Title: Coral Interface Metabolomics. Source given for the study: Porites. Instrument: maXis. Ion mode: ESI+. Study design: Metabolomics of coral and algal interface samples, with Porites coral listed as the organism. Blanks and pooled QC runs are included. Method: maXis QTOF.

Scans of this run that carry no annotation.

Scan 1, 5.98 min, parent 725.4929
BEGIN PEAKS
  331.2621 / 5
  349.2733 / 5
  352.9135 / 8
  357.2063 / 10
  358.2055 / 6
  359.2191 / 100
  360.2216 / 24
  361.1979 / 5
  361.2337 / 12
  362.2052 / 6
  389.2662 / 51
  390.2669 / 26
  395.2437 / 6
  401.2207 / 8
END PEAKS

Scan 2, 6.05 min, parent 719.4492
BEGIN PEAKS
  166.0623 / 14
  199.1325 / 12
  252.1592 / 15
  357.2057 / 23
  359.2215 / 60
  360.2278 / 12
  371.2171 / 49
  372.2174 / 21
  381.2002 / 18
  383.2202 / 100
  384.2185 / 30
  385.2294 / 20
  389.2352 / 15
  429.2609 / 12
END PEAKS

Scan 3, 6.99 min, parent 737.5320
BEGIN PEAKS
  179.0588 / 3
  201.0838 / 3
  369.2026 / 4
  371.2556 / 100
  372.2581 / 26
  373.2655 / 5
  387.2168 / 10
  388.2301 / 4
  389.2066 / 5
  389.2655 / 83
  390.2690 / 17
  391.2683 / 5
  393.2370 / 21
  405.2337 / 4
END PEAKS

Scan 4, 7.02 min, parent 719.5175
BEGIN PEAKS
  101.0568 / 8
  170.9232 / 8
  353.2394 / 21
  355.2203 / 15
  364.9810 / 7
  368.2200 / 9
  369.2384 / 28
  371.1622 / 9
  371.2562 / 100
  372.2615 / 27
  387.2380 / 8
  389.2679 / 13
  393.2393 / 10
  479.3168 / 10
END PEAKS

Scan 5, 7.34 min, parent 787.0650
BEGIN PEAKS
  104.1045 / 24
  191.1439 / 4
  361.2393 / 4
  411.2744 / 4
  441.2336 / 4
  453.2522 / 4
  453.3008 / 5
  459.3200 / 4
  473.3018 / 9
  510.3977 / 6
  532.3734 / 100
  533.3754 / 22
  534.3826 / 11
  591.3418 / 4
END PEAKS

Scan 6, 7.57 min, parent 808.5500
BEGIN PEAKS
  222.8829 / 5
  369.2357 / 7
  377.3043 / 58
  378.3066 / 23
  381.2494 / 6
  399.2854 / 100
  400.2917 / 14
  411.2482 / 21
  417.2975 / 96
  418.2983 / 24
  431.3141 / 6
  551.4902 / 9
  666.1069 / 6
  808.5565 / 39
END PEAKS

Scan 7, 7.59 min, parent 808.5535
BEGIN PEAKS
  105.0708 / 13
  347.2581 / 11
  374.2681 / 10
  377.2953 / 16
  399.2845 / 51
  400.2902 / 14
  413.3256 / 71
  414.3217 / 14
  417.2969 / 100
  418.3012 / 17
  430.1137 / 11
  483.7099 / 10
  719.4916 / 10
  808.5571 / 64
END PEAKS

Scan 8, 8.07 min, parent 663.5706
BEGIN PEAKS
  144.0890 / 5
  159.0799 / 5
  233.0316 / 4
  234.9626 / 5
  279.2055 / 5
  339.2855 / 7
  344.2604 / 5
  345.2332 / 6
  345.2649 / 7
  349.2184 / 4
  351.2252 / 7
  377.2545 / 5
  661.5607 / 5
  663.5718 / 100
END PEAKS

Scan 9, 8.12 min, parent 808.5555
BEGIN PEAKS
  147.0149 / 18
  337.1024 / 23
  339.2854 / 22
  366.1067 / 19
  429.2775 / 18
  439.3107 / 19
  467.3226 / 35
  469.3431 / 20
  493.2811 / 19
  494.3393 / 24
  495.3163 / 46
  496.3189 / 26
  546.5002 / 20
  808.5547 / 100
END PEAKS

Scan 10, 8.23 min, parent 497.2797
BEGIN PEAKS
  99.0586 / 18
  151.0040 / 15
  157.1038 / 15
  199.1521 / 17
  220.1334 / 17
  235.0448 / 15
  297.1010 / 20
  309.1059 / 24
  317.2920 / 15
  377.2536 / 19
  425.7467 / 17
  441.2164 / 59
  495.3361 / 18
  497.2772 / 100
END PEAKS

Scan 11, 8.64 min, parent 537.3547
BEGIN PEAKS
  95.0867 / 13
  97.1007 / 15
  104.1044 / 31
  131.0862 / 13
  144.0793 / 13
  184.0725 / 31
  233.0224 / 14
  254.1135 / 12
  282.2786 / 31
  300.3165 / 13
  359.1789 / 13
  453.2305 / 17
  505.3285 / 25
  537.3534 / 100
END PEAKS

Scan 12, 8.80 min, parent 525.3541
BEGIN PEAKS
  102.0526 / 12
  107.0854 / 14
  145.1001 / 22
  159.0423 / 11
  168.0355 / 10
  177.0881 / 10
  184.8967 / 12
  192.0772 / 12
  214.0707 / 11
  282.9348 / 11
  296.3136 / 12
  447.3215 / 12
  506.5547 / 11
  525.3503 / 100
END PEAKS

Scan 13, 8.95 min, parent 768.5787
BEGIN PEAKS
  106.0326 / 8
  160.0692 / 8
  184.0723 / 100
  185.0764 / 15
  336.1865 / 8
  356.2572 / 20
  374.3102 / 9
  381.2376 / 8
  393.3010 / 8
  450.6653 / 8
  455.2490 / 15
  483.3643 / 8
  554.5918 / 10
  570.4775 / 12
END PEAKS

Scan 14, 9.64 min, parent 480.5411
BEGIN PEAKS
  112.1173 / 49
  133.0831 / 54
  135.0787 / 68
  139.0677 / 53
  167.0695 / 63
  184.0732 / 77
  184.8981 / 92
  201.1235 / 50
  217.1940 / 48
  222.1585 / 50
  235.0449 / 49
  240.1034 / 64
  305.1659 / 50
  337.1031 / 100
END PEAKS

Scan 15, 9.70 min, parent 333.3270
BEGIN PEAKS
  91.0529 / 18
  105.0321 / 16
  135.0897 / 25
  136.1004 / 25
  137.1031 / 16
  149.0591 / 41
  177.1277 / 15
  221.1993 / 22
  235.2165 / 23
  240.2656 / 31
  249.2328 / 43
  250.2400 / 23
  255.1351 / 16
  333.3232 / 100
END PEAKS

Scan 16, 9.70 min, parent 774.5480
BEGIN PEAKS
  146.1027 / 9
  184.0737 / 20
  184.1109 / 10
  196.8627 / 13
  198.8578 / 11
  256.8200 / 30
  346.2735 / 9
  365.2119 / 10
  377.3047 / 10
  430.6893 / 17
  434.6943 / 14
  497.2737 / 9
  550.6068 / 9
  774.5441 / 100
END PEAKS

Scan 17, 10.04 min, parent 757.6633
BEGIN PEAKS
  254.8252 / 19
  256.8214 / 32
  314.7810 / 17
  370.7523 / 17
  372.7490 / 23
  428.7000 / 18
  430.6964 / 24
  432.6951 / 32
  434.6882 / 33
  436.6865 / 24
  486.6557 / 17
  487.6946 / 35
  488.6520 / 100
  541.6748 / 23
END PEAKS

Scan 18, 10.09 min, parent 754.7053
BEGIN PEAKS
  314.7805 / 24
  318.7704 / 22
  370.7271 / 17
  376.7297 / 19
  428.7010 / 18
  430.6961 / 90
  432.6963 / 100
  434.6903 / 99
  436.6868 / 20
  485.6941 / 26
  486.6576 / 34
  488.6583 / 94
  490.6536 / 81
  546.6140 / 18
END PEAKS

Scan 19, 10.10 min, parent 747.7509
BEGIN PEAKS
  316.7708 / 24
  367.7807 / 35
  369.7764 / 26
  370.7391 / 28
  372.7372 / 100
  374.7394 / 39
  376.7346 / 32
  424.7824 / 20
  425.7427 / 37
  427.7364 / 53
  428.6981 / 49
  429.7380 / 26
  430.6946 / 77
  432.6948 / 19
END PEAKS

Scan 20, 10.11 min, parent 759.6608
BEGIN PEAKS
  256.8223 / 39
  314.7833 / 48
  372.7393 / 36
  374.7347 / 50
  430.7094 / 57
  432.6949 / 57
  434.6865 / 61
  436.6835 / 35
  486.6525 / 41
  488.6555 / 44
  490.6562 / 66
  544.6211 / 51
  546.6131 / 100
  548.6130 / 63
END PEAKS

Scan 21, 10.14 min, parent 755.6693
BEGIN PEAKS
  256.8227 / 41
  314.7741 / 17
  374.7339 / 23
  376.7263 / 21
  428.7072 / 26
  430.6980 / 32
  432.6942 / 73
  434.6940 / 73
  485.6932 / 21
  486.6546 / 36
  488.6576 / 100
  492.6535 / 57
  494.7200 / 17
  546.6022 / 20
END PEAKS

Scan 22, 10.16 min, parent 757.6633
BEGIN PEAKS
  117.0946 / 18
  254.8224 / 39
  256.8209 / 21
  372.7340 / 19
  430.6991 / 50
  432.6978 / 42
  434.6909 / 21
  436.6796 / 24
  488.6584 / 67
  490.6531 / 100
  492.6544 / 51
  546.6166 / 32
  548.6107 / 31
  550.6185 / 23
END PEAKS

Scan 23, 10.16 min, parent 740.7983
BEGIN PEAKS
  196.8677 / 26
  256.8174 / 30
  311.8226 / 36
  314.7800 / 34
  362.8299 / 30
  364.8256 / 44
  365.7865 / 36
  366.8208 / 34
  367.7828 / 100
  369.7764 / 34
  372.7452 / 29
  418.7921 / 32
  420.7866 / 27
  422.7837 / 27
END PEAKS

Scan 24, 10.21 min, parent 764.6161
BEGIN PEAKS
  254.8220 / 23
  256.8185 / 22
  377.3126 / 28
  428.6946 / 25
  432.6931 / 31
  432.7256 / 29
  488.6537 / 29
  490.6542 / 32
  494.6535 / 27
  548.6065 / 53
  550.6047 / 100
  552.6019 / 25
  575.5038 / 24
  604.5813 / 21
END PEAKS

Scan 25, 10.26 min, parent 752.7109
BEGIN PEAKS
  117.0945 / 23
  254.8306 / 21
  372.7393 / 32
  374.7339 / 19
  376.7323 / 18
  428.7016 / 29
  429.7343 / 19
  430.6976 / 100
  432.6921 / 89
  434.6924 / 33
  483.6978 / 23
  485.6993 / 18
  488.6565 / 28
  490.6535 / 25
END PEAKS

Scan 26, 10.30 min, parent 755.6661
BEGIN PEAKS
  256.8220 / 43
  370.7403 / 23
  372.7365 / 28
  376.7288 / 38
  377.3030 / 22
  428.6957 / 22
  430.7000 / 41
  432.6945 / 65
  434.6919 / 43
  483.6964 / 31
  486.6622 / 36
  488.6562 / 48
  490.6502 / 100
  544.6169 / 23
END PEAKS

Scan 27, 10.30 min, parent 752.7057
BEGIN PEAKS
  198.8622 / 26
  372.7351 / 17
  374.7364 / 55
  428.6990 / 44
  429.7359 / 37
  430.6954 / 90
  432.6949 / 100
  434.6889 / 48
  483.6990 / 27
  485.7008 / 41
  486.6630 / 23
  487.6939 / 28
  488.6568 / 54
  490.6544 / 18
END PEAKS

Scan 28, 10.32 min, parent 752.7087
BEGIN PEAKS
  254.8201 / 25
  370.7369 / 22
  372.7383 / 34
  374.7375 / 37
  428.6989 / 64
  430.6986 / 89
  431.7390 / 52
  432.6971 / 100
  434.6926 / 46
  436.6892 / 22
  483.7020 / 24
  485.6950 / 28
  486.6544 / 27
  488.6569 / 78
END PEAKS

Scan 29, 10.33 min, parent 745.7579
BEGIN PEAKS
  362.8316 / 24
  367.7794 / 48
  369.7794 / 37
  370.7412 / 50
  371.7722 / 38
  372.7371 / 100
  374.7342 / 55
  422.7831 / 24
  423.7483 / 24
  425.7401 / 36
  427.7395 / 40
  428.6968 / 37
  430.6925 / 39
  480.7358 / 31
END PEAKS

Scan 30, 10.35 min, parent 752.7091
BEGIN PEAKS
  276.2673 / 36
  372.7378 / 18
  374.7352 / 44
  376.7390 / 33
  427.7351 / 24
  428.6991 / 31
  430.6959 / 92
  432.6942 / 100
  434.6893 / 31
  436.6802 / 19
  483.7006 / 41
  486.6580 / 33
  488.6584 / 31
  490.6546 / 25
END PEAKS

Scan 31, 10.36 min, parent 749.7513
BEGIN PEAKS
  314.7779 / 24
  369.7793 / 21
  370.7464 / 28
  372.7376 / 40
  374.7337 / 43
  425.7449 / 63
  427.7359 / 62
  428.7022 / 60
  429.7362 / 34
  430.6961 / 100
  432.6936 / 60
  434.6922 / 21
  483.6987 / 20
  486.6582 / 26
END PEAKS

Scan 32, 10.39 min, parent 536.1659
BEGIN PEAKS
  150.0710 / 28
  151.0406 / 16
  167.0558 / 16
  225.0426 / 16
  281.0489 / 35
  282.2776 / 32
  283.0449 / 24
  299.0637 / 100
  300.0608 / 42
  301.0533 / 19
  344.9750 / 20
  345.9939 / 17
  359.0301 / 24
  361.0349 / 25
END PEAKS

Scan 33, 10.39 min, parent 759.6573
BEGIN PEAKS
  254.8224 / 28
  256.8239 / 34
  276.2715 / 37
  372.7370 / 30
  374.7300 / 33
  430.6960 / 54
  432.6960 / 29
  434.6835 / 28
  436.6869 / 33
  488.6536 / 74
  490.6523 / 100
  544.6135 / 35
  546.6144 / 37
  548.6120 / 81
END PEAKS

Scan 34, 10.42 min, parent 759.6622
BEGIN PEAKS
  254.8203 / 33
  256.8182 / 50
  372.7358 / 28
  388.7108 / 34
  428.7021 / 50
  430.6951 / 44
  432.6967 / 32
  434.6966 / 36
  488.6546 / 61
  490.6559 / 100
  492.6514 / 75
  544.6087 / 36
  546.6152 / 57
  548.6114 / 58
END PEAKS

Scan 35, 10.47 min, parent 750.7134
BEGIN PEAKS
  254.8207 / 28
  372.7406 / 41
  374.7373 / 61
  425.7447 / 23
  427.7388 / 23
  428.6993 / 63
  430.6947 / 59
  432.6964 / 100
  482.7336 / 37
  483.7014 / 37
  485.6988 / 27
  486.6569 / 29
  487.6944 / 40
  488.6529 / 39
END PEAKS

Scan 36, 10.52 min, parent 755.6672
BEGIN PEAKS
  254.8257 / 23
  370.7403 / 19
  372.7403 / 26
  430.6960 / 49
  431.7328 / 18
  432.6919 / 100
  434.6886 / 37
  436.6916 / 23
  486.6608 / 15
  487.6906 / 18
  488.6542 / 81
  490.6516 / 72
  544.6185 / 19
  546.6134 / 25
END PEAKS

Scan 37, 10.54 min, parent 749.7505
BEGIN PEAKS
  256.8183 / 27
  370.7349 / 33
  372.7359 / 31
  374.7354 / 60
  425.7392 / 31
  427.7449 / 35
  428.6953 / 43
  429.7360 / 33
  430.6940 / 100
  431.7237 / 24
  432.6945 / 65
  482.7373 / 36
  483.6980 / 28
  488.6525 / 26
END PEAKS

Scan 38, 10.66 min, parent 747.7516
BEGIN PEAKS
  256.8199 / 20
  314.7756 / 32
  369.7802 / 30
  370.7408 / 37
  372.7367 / 100
  374.7339 / 86
  376.7302 / 19
  423.7453 / 30
  425.7427 / 38
  427.7401 / 50
  428.6992 / 49
  430.6947 / 92
  432.6936 / 28
  478.7413 / 29
END PEAKS

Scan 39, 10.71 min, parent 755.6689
BEGIN PEAKS
  254.8196 / 36
  256.8192 / 33
  258.8188 / 16
  291.2128 / 17
  372.7379 / 22
  376.7325 / 27
  430.6965 / 76
  432.6917 / 100
  434.6880 / 73
  436.6837 / 26
  486.6614 / 49
  488.6543 / 94
  543.6603 / 18
  544.6135 / 21
END PEAKS

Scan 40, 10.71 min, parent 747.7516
BEGIN PEAKS
  256.8178 / 31
  316.7777 / 22
  369.7795 / 24
  370.7373 / 42
  372.7378 / 73
  374.7312 / 100
  423.7454 / 32
  425.7409 / 36
  427.7365 / 68
  430.6954 / 80
  432.6924 / 39
  480.7465 / 35
  481.7003 / 28
  483.6967 / 28
END PEAKS

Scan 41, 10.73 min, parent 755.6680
BEGIN PEAKS
  198.8594 / 20
  258.8138 / 21
  372.7325 / 35
  376.7272 / 19
  430.6959 / 50
  432.6942 / 81
  434.6890 / 78
  436.6846 / 27
  485.6912 / 40
  486.6545 / 31
  488.6549 / 81
  490.6530 / 100
  541.6580 / 24
  543.6585 / 20
END PEAKS

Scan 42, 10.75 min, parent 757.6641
BEGIN PEAKS
  256.8218 / 41
  258.8183 / 18
  372.7343 / 56
  376.7339 / 18
  430.6960 / 50
  432.6919 / 41
  434.6935 / 37
  436.6918 / 13
  486.6604 / 19
  488.6579 / 75
  490.6513 / 100
  545.6410 / 13
  546.6161 / 40
  548.6122 / 37
END PEAKS

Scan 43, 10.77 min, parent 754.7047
BEGIN PEAKS
  198.8645 / 22
  256.8193 / 51
  258.8197 / 19
  374.7376 / 28
  376.7255 / 22
  428.7006 / 25
  430.6999 / 49
  432.6939 / 100
  434.6908 / 72
  436.6855 / 20
  485.6986 / 33
  486.6593 / 61
  488.6548 / 67
  490.6531 / 41
END PEAKS

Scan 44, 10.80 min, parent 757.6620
BEGIN PEAKS
  254.8263 / 26
  256.8186 / 19
  370.7341 / 22
  374.7346 / 39
  428.6981 / 19
  430.7009 / 24
  432.6962 / 33
  434.6911 / 36
  436.6881 / 28
  487.6982 / 28
  488.6546 / 91
  490.6529 / 100
  544.6192 / 20
  546.6133 / 34
END PEAKS

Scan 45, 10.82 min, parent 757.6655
BEGIN PEAKS
  198.8625 / 20
  254.8220 / 39
  256.8182 / 39
  372.7430 / 45
  374.7333 / 20
  430.6946 / 58
  432.6923 / 49
  434.6917 / 51
  488.6594 / 72
  490.6510 / 100
  544.6117 / 24
  545.6516 / 21
  546.6113 / 55
  548.6119 / 20
END PEAKS

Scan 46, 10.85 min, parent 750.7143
BEGIN PEAKS
  371.7801 / 24
  372.7391 / 72
  374.7330 / 70
  376.7333 / 18
  425.7327 / 16
  427.7341 / 40
  428.6977 / 29
  430.6977 / 100
  432.6942 / 62
  434.6868 / 25
  483.7047 / 22
  485.6949 / 21
  486.6609 / 33
  488.6572 / 35
END PEAKS

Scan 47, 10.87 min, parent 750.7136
BEGIN PEAKS
  256.8209 / 64
  370.7376 / 30
  372.7351 / 62
  374.7334 / 65
  376.7373 / 35
  427.7408 / 47
  428.7000 / 77
  429.7388 / 41
  430.6979 / 100
  431.7340 / 29
  432.6946 / 86
  434.6881 / 35
  485.6956 / 28
  486.6582 / 68
END PEAKS

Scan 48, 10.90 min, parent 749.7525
BEGIN PEAKS
  254.8225 / 47
  256.8214 / 19
  367.7863 / 18
  370.7461 / 22
  372.7382 / 70
  374.7331 / 74
  376.7289 / 18
  425.7354 / 24
  427.7405 / 43
  428.6972 / 54
  430.6953 / 100
  432.6911 / 54
  483.6943 / 26
  486.6543 / 28
END PEAKS

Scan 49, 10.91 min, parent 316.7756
BEGIN PEAKS
  80.9454 / 94
  82.9426 / 48
  105.0319 / 61
  138.9048 / 50
  140.9001 / 100
  145.1070 / 54
  149.0567 / 54
  184.0053 / 52
  193.1467 / 52
  255.0608 / 59
  259.1222 / 50
  265.1405 / 58
  272.1683 / 49
  299.2217 / 49
END PEAKS

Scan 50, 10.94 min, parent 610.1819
BEGIN PEAKS
  149.0440 / 47
  167.0532 / 27
  239.0935 / 60
  266.9981 / 19
  285.0078 / 40
  286.0086 / 17
  287.0105 / 20
  299.0606 / 47
  355.0714 / 100
  356.0700 / 53
  416.0416 / 23
  418.9937 / 23
  419.9998 / 21
  420.9904 / 20
END PEAKS

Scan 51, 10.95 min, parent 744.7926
BEGIN PEAKS
  316.7748 / 31
  367.7877 / 48
  369.7778 / 71
  370.7404 / 55
  371.7744 / 23
  372.7402 / 100
  374.7320 / 38
  422.7810 / 27
  423.7405 / 33
  425.7400 / 44
  427.7372 / 32
  428.6966 / 21
  478.7496 / 30
  480.7381 / 25
END PEAKS

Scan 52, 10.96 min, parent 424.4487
BEGIN PEAKS
  80.9502 / 13
  88.0721 / 22
  173.1054 / 12
  181.0860 / 15
  200.2018 / 19
  206.1268 / 13
  211.1227 / 17
  228.2254 / 24
  228.2495 / 17
  229.2265 / 14
  256.2560 / 27
  359.8420 / 12
  369.2162 / 14
  424.4514 / 100
END PEAKS

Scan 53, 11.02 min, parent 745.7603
BEGIN PEAKS
  254.8242 / 30
  316.7756 / 40
  367.7819 / 28
  370.7392 / 50
  371.7798 / 31
  372.7365 / 100
  374.7380 / 59
  423.7465 / 59
  425.7444 / 70
  427.7340 / 38
  428.7018 / 36
  430.6950 / 63
  475.7914 / 30
  483.7044 / 33
END PEAKS

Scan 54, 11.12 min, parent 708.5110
BEGIN PEAKS
  147.0101 / 11
  254.8202 / 17
  312.7812 / 11
  316.7780 / 19
  364.8375 / 11
  495.2689 / 30
  496.2697 / 15
  551.3284 / 100
  552.3323 / 25
  553.3316 / 21
  607.3908 / 66
  608.3978 / 22
  663.4525 / 27
  664.4575 / 25
END PEAKS

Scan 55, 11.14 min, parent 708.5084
BEGIN PEAKS
  114.0619 / 14
  204.1566 / 16
  233.0283 / 14
  367.7766 / 15
  379.0824 / 13
  495.2642 / 30
  496.2699 / 15
  551.3248 / 61
  553.3189 / 20
  607.3889 / 70
  608.3844 / 39
  663.4525 / 100
  664.4611 / 28
  708.5164 / 13
END PEAKS

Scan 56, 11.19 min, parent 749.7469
BEGIN PEAKS
  370.7372 / 14
  372.7372 / 100
  374.7342 / 59
  376.7305 / 24
  425.7348 / 18
  427.7432 / 48
  428.6973 / 45
  430.6957 / 79
  432.6938 / 82
  434.6915 / 32
  483.7079 / 21
  485.6992 / 31
  488.6551 / 15
  510.5499 / 17
END PEAKS

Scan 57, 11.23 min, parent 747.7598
BEGIN PEAKS
  256.8207 / 20
  370.7421 / 30
  371.7723 / 19
  372.7385 / 100
  374.7354 / 45
  423.7475 / 19
  425.7457 / 38
  427.7390 / 19
  428.7015 / 62
  429.7306 / 19
  430.6985 / 63
  432.6932 / 18
  478.7418 / 24
  483.7013 / 22
END PEAKS

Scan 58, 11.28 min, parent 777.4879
BEGIN PEAKS
  196.8647 / 47
  198.8618 / 36
  254.8244 / 43
  256.8211 / 100
  258.8231 / 29
  374.7327 / 47
  393.2318 / 35
  399.7668 / 36
  430.6959 / 29
  432.6965 / 39
  486.6664 / 41
  548.6058 / 34
  550.6123 / 27
  668.5158 / 33
END PEAKS

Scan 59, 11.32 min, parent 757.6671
BEGIN PEAKS
  254.8276 / 19
  256.8179 / 25
  312.7838 / 23
  372.7399 / 26
  428.6928 / 20
  432.6962 / 54
  434.6867 / 39
  436.6884 / 17
  486.6690 / 20
  488.6542 / 66
  490.6508 / 100
  544.6200 / 26
  546.6137 / 49
  548.6077 / 23
END PEAKS

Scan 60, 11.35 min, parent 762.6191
BEGIN PEAKS
  254.8278 / 26
  374.7343 / 40
  430.6945 / 32
  432.6956 / 32
  434.6890 / 43
  486.6534 / 40
  488.6575 / 60
  490.6516 / 47
  492.6507 / 57
  546.6138 / 42
  548.6064 / 100
  550.6078 / 42
  552.6057 / 27
  604.5720 / 31
END PEAKS

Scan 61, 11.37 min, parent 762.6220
BEGIN PEAKS
  254.8234 / 30
  314.7796 / 23
  372.7398 / 30
  430.7005 / 52
  432.6953 / 50
  434.6908 / 25
  436.6832 / 32
  488.6537 / 30
  490.6535 / 59
  546.6143 / 60
  548.6080 / 100
  550.6046 / 48
  552.6094 / 20
  604.5731 / 47
END PEAKS

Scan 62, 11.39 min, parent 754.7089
BEGIN PEAKS
  254.8248 / 23
  256.8206 / 46
  372.7408 / 50
  376.7402 / 32
  430.6971 / 66
  431.7241 / 21
  432.6941 / 71
  434.6910 / 38
  483.6902 / 22
  485.6959 / 23
  486.6548 / 100
  486.7289 / 24
  488.6537 / 86
  492.6507 / 37
END PEAKS

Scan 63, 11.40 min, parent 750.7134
BEGIN PEAKS
  254.8286 / 19
  372.7402 / 17
  374.7378 / 39
  376.7289 / 29
  425.7392 / 14
  427.7397 / 30
  428.7014 / 32
  430.6945 / 100
  432.6924 / 98
  434.6903 / 40
  485.6915 / 30
  486.6587 / 30
  488.6546 / 26
  490.6556 / 15
END PEAKS

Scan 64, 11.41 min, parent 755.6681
BEGIN PEAKS
  372.7361 / 38
  374.7403 / 21
  376.7324 / 21
  378.7187 / 19
  428.6978 / 20
  430.6955 / 39
  432.6929 / 89
  434.6926 / 50
  436.6862 / 20
  485.6978 / 21
  486.6542 / 66
  490.6554 / 100
  544.6234 / 19
  546.6163 / 30
END PEAKS

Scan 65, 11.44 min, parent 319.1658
BEGIN PEAKS
  80.9484 / 14
  117.0708 / 15
  160.1144 / 13
  189.9966 / 14
  199.0958 / 14
  212.1057 / 18
  213.1130 / 28
  214.1138 / 13
  236.1125 / 13
  239.0939 / 13
  246.7525 / 14
  260.1474 / 13
  262.1616 / 13
  319.1661 / 100
END PEAKS

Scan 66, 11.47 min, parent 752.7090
BEGIN PEAKS
  196.8655 / 23
  372.7381 / 46
  374.7411 / 40
  428.7000 / 33
  430.6973 / 100
  432.6943 / 93
  434.6883 / 68
  436.6891 / 26
  483.7034 / 21
  485.7027 / 21
  486.6601 / 69
  487.6931 / 24
  488.6557 / 70
  490.6549 / 85
END PEAKS

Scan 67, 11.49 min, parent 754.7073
BEGIN PEAKS
  430.6996 / 27
  432.6957 / 41
  434.6929 / 28
  483.7027 / 33
  485.6920 / 40
  486.6630 / 51
  487.6934 / 36
  488.6526 / 100
  490.6552 / 56
  492.6553 / 38
  536.6958 / 27
  538.6955 / 41
  541.6614 / 54
  544.6235 / 25
END PEAKS

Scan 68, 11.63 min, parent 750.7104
BEGIN PEAKS
  254.8241 / 30
  256.8207 / 25
  370.7395 / 29
  372.7368 / 45
  374.7375 / 39
  376.7315 / 38
  427.7387 / 26
  428.6964 / 36
  430.6967 / 100
  432.6926 / 95
  436.6913 / 23
  486.6626 / 27
  487.6887 / 21
  488.6586 / 41
END PEAKS

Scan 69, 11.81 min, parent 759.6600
BEGIN PEAKS
  254.8179 / 31
  256.8176 / 41
  314.7786 / 30
  430.6955 / 40
  432.6964 / 32
  434.6872 / 41
  488.6553 / 65
  490.6536 / 100
  492.6527 / 55
  494.6505 / 38
  544.6182 / 34
  546.6159 / 50
  548.6168 / 45
  550.6078 / 36
END PEAKS

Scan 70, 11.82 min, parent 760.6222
BEGIN PEAKS
  256.8211 / 18
  314.7770 / 21
  432.7094 / 20
  434.6939 / 16
  486.6568 / 25
  488.6602 / 33
  490.6552 / 59
  543.6551 / 32
  544.6156 / 41
  545.6542 / 22
  546.6147 / 92
  548.6140 / 100
  550.6071 / 49
  602.5727 / 25
END PEAKS

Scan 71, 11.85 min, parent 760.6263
BEGIN PEAKS
  254.8203 / 34
  256.8203 / 33
  372.7346 / 34
  430.7010 / 73
  432.6917 / 25
  434.6995 / 52
  436.6861 / 25
  488.6624 / 35
  490.6501 / 93
  492.6510 / 58
  544.6207 / 33
  546.6119 / 100
  548.6096 / 73
  550.6092 / 44
END PEAKS

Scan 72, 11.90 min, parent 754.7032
BEGIN PEAKS
  256.8220 / 24
  258.8147 / 26
  374.7316 / 39
  378.7275 / 22
  428.7008 / 23
  430.6968 / 84
  432.6916 / 100
  434.6936 / 48
  436.6802 / 20
  485.6906 / 29
  486.6561 / 54
  488.6556 / 90
  490.6510 / 88
  546.6080 / 21
END PEAKS

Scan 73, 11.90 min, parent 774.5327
BEGIN PEAKS
  258.8200 / 20
  430.6982 / 26
  434.6927 / 33
  488.6515 / 36
  490.6533 / 22
  606.5760 / 39
  608.5683 / 29
  610.5696 / 38
  612.5599 / 35
  664.5303 / 38
  666.5292 / 100
  668.5287 / 25
  670.5110 / 25
  720.4948 / 25
END PEAKS

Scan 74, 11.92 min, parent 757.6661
BEGIN PEAKS
  256.8190 / 31
  258.8163 / 32
  316.7733 / 20
  372.7433 / 40
  376.7294 / 24
  430.6935 / 41
  434.6890 / 44
  436.6852 / 29
  486.6618 / 22
  488.6554 / 100
  490.6548 / 88
  492.6508 / 58
  546.6140 / 35
  548.6094 / 35
END PEAKS

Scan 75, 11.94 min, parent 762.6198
BEGIN PEAKS
  254.8213 / 31
  256.8178 / 37
  258.8154 / 60
  312.7879 / 28
  372.7356 / 27
  430.6972 / 46
  432.6949 / 32
  434.6910 / 37
  436.6846 / 29
  486.6599 / 50
  490.6534 / 55
  546.6142 / 39
  548.6129 / 100
  550.6089 / 68
END PEAKS

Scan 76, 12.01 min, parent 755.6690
BEGIN PEAKS
  256.8214 / 30
  372.7387 / 28
  428.7016 / 34
  430.6972 / 37
  432.6909 / 100
  434.6919 / 74
  436.6898 / 29
  486.6566 / 31
  487.6905 / 29
  488.6543 / 78
  490.6538 / 65
  492.6510 / 36
  544.6189 / 33
  546.6144 / 34
END PEAKS

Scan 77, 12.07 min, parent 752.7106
BEGIN PEAKS
  372.7450 / 18
  374.7332 / 36
  425.7427 / 21
  428.6991 / 25
  429.7347 / 22
  430.7008 / 96
  432.6929 / 100
  434.6910 / 43
  436.6826 / 26
  481.7077 / 22
  485.6954 / 17
  486.6560 / 37
  488.6542 / 55
  490.6504 / 38
END PEAKS

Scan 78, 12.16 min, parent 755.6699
BEGIN PEAKS
  198.8604 / 28
  256.8227 / 31
  370.7353 / 32
  372.7399 / 57
  376.7292 / 34
  430.6909 / 85
  432.6922 / 100
  434.6919 / 75
  436.6803 / 34
  486.6593 / 72
  488.6526 / 100
  490.6516 / 98
  541.6679 / 34
  546.6131 / 50
END PEAKS

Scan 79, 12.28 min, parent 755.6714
BEGIN PEAKS
  196.8636 / 18
  198.8620 / 17
  256.8215 / 28
  258.8166 / 31
  428.7075 / 33
  430.6965 / 56
  432.6928 / 65
  434.6942 / 47
  486.6603 / 24
  487.6951 / 18
  488.6559 / 100
  489.6927 / 17
  490.6509 / 62
  546.6069 / 18
END PEAKS

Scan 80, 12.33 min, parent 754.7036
BEGIN PEAKS
  198.8644 / 28
  254.8237 / 36
  256.8170 / 29
  372.7371 / 32
  374.7366 / 31
  428.6935 / 33
  429.7296 / 35
  430.6952 / 55
  432.6918 / 76
  434.6914 / 97
  486.6535 / 45
  487.6944 / 35
  488.6558 / 100
  490.6510 / 44
END PEAKS

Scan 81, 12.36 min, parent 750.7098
BEGIN PEAKS
  254.8257 / 29
  256.8220 / 19
  372.7385 / 29
  374.7345 / 26
  376.7234 / 24
  427.7375 / 37
  428.7020 / 78
  429.7368 / 31
  430.6958 / 100
  432.6923 / 71
  434.6956 / 25
  483.6989 / 23
  486.6555 / 37
  488.6543 / 47
END PEAKS

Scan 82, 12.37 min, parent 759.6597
BEGIN PEAKS
  254.8250 / 56
  256.8192 / 21
  258.8172 / 18
  372.7334 / 26
  374.7339 / 28
  428.6985 / 34
  430.6996 / 19
  432.6949 / 22
  434.6882 / 30
  488.6573 / 64
  490.6505 / 100
  546.6132 / 53
  548.6100 / 46
  550.6093 / 27
END PEAKS

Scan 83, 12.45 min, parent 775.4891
BEGIN PEAKS
  140.9018 / 23
  196.8604 / 24
  254.8207 / 37
  256.8223 / 40
  312.7917 / 22
  370.7488 / 29
  372.7375 / 60
  374.7335 / 38
  428.6951 / 33
  430.6971 / 39
  432.6941 / 100
  486.6622 / 28
  490.6545 / 47
  552.6035 / 33
END PEAKS

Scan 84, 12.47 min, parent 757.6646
BEGIN PEAKS
  140.9092 / 18
  254.8233 / 31
  370.7403 / 26
  374.7297 / 17
  428.6992 / 26
  430.6987 / 24
  432.6991 / 45
  434.6924 / 22
  486.6679 / 45
  488.6539 / 71
  490.6534 / 100
  544.6132 / 17
  546.6135 / 44
  548.6094 / 18
END PEAKS

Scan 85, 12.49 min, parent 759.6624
BEGIN PEAKS
  198.8618 / 31
  254.8202 / 32
  256.8170 / 48
  258.8161 / 32
  370.7373 / 31
  374.7334 / 50
  430.6943 / 66
  432.6894 / 69
  434.6915 / 43
  488.6533 / 50
  490.6544 / 100
  545.6528 / 31
  546.6162 / 65
  548.6124 / 44
END PEAKS

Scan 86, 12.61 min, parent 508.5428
BEGIN PEAKS
  88.0721 / 12
  104.0056 / 15
  111.0776 / 12
  140.9043 / 14
  168.0392 / 12
  192.0709 / 11
  208.8901 / 14
  256.2599 / 14
  277.1595 / 12
  284.2943 / 23
  365.1292 / 12
  387.2419 / 13
  448.1030 / 20
  508.5459 / 100
END PEAKS

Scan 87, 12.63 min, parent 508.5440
BEGIN PEAKS
  89.0636 / 10
  100.0760 / 10
  102.0906 / 9
  130.1183 / 10
  140.8996 / 17
  158.0172 / 13
  212.0538 / 11
  257.2648 / 10
  270.3089 / 9
  374.2215 / 10
  400.1827 / 10
  466.4890 / 10
  505.3422 / 13
  508.5459 / 100
END PEAKS

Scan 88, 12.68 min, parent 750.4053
BEGIN PEAKS
  196.8638 / 36
  372.7375 / 25
  425.7336 / 27
  428.6955 / 43
  429.7444 / 24
  430.6989 / 84
  432.6933 / 42
  434.6961 / 28
  485.7048 / 30
  488.6532 / 61
  709.3807 / 100
  710.3744 / 57
  711.3787 / 65
  712.3727 / 32
END PEAKS

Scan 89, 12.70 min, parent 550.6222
BEGIN PEAKS
  80.9440 / 13
  129.0479 / 14
  147.0175 / 11
  168.0325 / 14
  177.1061 / 11
  190.0210 / 13
  196.8806 / 21
  240.1398 / 11
  254.8297 / 11
  258.8137 / 13
  280.1223 / 16
  365.2617 / 11
  452.4979 / 13
  550.6251 / 100
END PEAKS

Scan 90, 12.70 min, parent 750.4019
BEGIN PEAKS
  256.8221 / 24
  372.7363 / 30
  374.7364 / 26
  376.7337 / 25
  428.6992 / 29
  430.6970 / 65
  432.6927 / 53
  434.6876 / 25
  481.7074 / 29
  486.6572 / 35
  709.3804 / 100
  710.3809 / 40
  711.3815 / 55
  712.3800 / 41
END PEAKS

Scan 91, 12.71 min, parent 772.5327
BEGIN PEAKS
  198.8572 / 28
  211.0426 / 41
  221.1398 / 31
  256.8174 / 44
  314.7945 / 49
  370.7389 / 52
  374.7288 / 40
  427.7382 / 30
  430.6953 / 100
  432.6988 / 51
  434.6957 / 32
  486.6546 / 30
  546.6147 / 38
  550.6036 / 33
END PEAKS
